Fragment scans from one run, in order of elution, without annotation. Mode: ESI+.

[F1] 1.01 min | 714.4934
282.2788 | 100
283.2820 | 26
300.2893 | 47
301.2927 | 23

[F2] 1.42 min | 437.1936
58.0658 | 36
62.0581 | 45
84.0794 | 27
85.0645 | 22
87.0453 | 44
123.0537 | 35
150.0659 | 53
158.0923 | 27
168.0764 | 100
179.1150 | 51
186.1249 | 32
187.1097 | 41
237.1502 | 31
293.2548 | 21
304.1210 | 22
331.2132 | 25
392.7221 | 50
437.1905 | 89

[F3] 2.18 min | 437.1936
71.0726 | 37
105.0715 | 38
108.0906 | 20
109.0041 | 77
120.0516 | 100
142.1189 | 29
152.0801 | 30
180.0716 | 25
184.0728 | 59
256.1431 | 26
303.1185 | 56
334.1463 | 40
334.3437 | 79
350.1836 | 100
353.1401 | 35
391.1034 | 27
408.3271 | 78
437.1917 | 61

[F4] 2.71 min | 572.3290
67.0149 | 6
86.0945 | 6
103.0374 | 5
104.1067 | 62
105.1106 | 12
133.0865 | 5
174.1297 | 4
184.0722 | 4
423.2224 | 11
445.2689 | 41
446.2710 | 7
447.2697 | 4
469.2141 | 4
504.1940 | 3
504.3428 | 100
505.3443 | 42
506.3485 | 5
520.7441 | 5

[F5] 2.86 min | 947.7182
104.1064 | 12
466.3643 | 28
467.3687 | 4
482.3591 | 49
483.3630 | 13
484.3608 | 2
569.4673 | 3
947.7171 | 100

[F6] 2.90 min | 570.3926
86.0964 | 4
89.0419 | 45
104.1066 | 37
139.0152 | 5
198.0882 | 5
496.3766 | 100
497.3790 | 33
498.3790 | 6

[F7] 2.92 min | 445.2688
57.0702 | 100
57.0914 | 5
164.9783 | 49
219.1165 | 32
273.4185 | 5

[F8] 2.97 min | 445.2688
57.0703 | 21
57.0806 | 5
79.0527 | 18
102.0895 | 14
146.9797 | 100
222.0003 | 11

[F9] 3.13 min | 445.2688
57.0678 | 31
89.0597 | 100
103.0399 | 36
146.9831 | 39
178.0835 | 43
184.0728 | 13
192.0990 | 30
445.2695 | 17

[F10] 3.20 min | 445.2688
57.0334 | 48
73.0293 | 40
73.0448 | 100
177.8162 | 4
179.0812 | 44
222.9909 | 43
316.9181 | 10
326.8495 | 8
352.7497 | 13

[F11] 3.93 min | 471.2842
83.0864 | 17
103.0395 | 22
146.9805 | 100
168.0762 | 14
176.9900 | 13
306.2869 | 21
375.3303 | 17

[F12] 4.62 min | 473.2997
87.0434 | 1
89.0582 | 2
133.0846 | 3
146.9815 | 12
177.1104 | 3
402.3792 | 2
415.2566 | 1
429.2697 | 4
430.2790 | 1
457.2667 | 1
458.3352 | 2
470.6862 | 1
473.2995 | 100

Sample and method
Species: Tunicata
Acquired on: 6545 Q-TOF LC/MS
Preparation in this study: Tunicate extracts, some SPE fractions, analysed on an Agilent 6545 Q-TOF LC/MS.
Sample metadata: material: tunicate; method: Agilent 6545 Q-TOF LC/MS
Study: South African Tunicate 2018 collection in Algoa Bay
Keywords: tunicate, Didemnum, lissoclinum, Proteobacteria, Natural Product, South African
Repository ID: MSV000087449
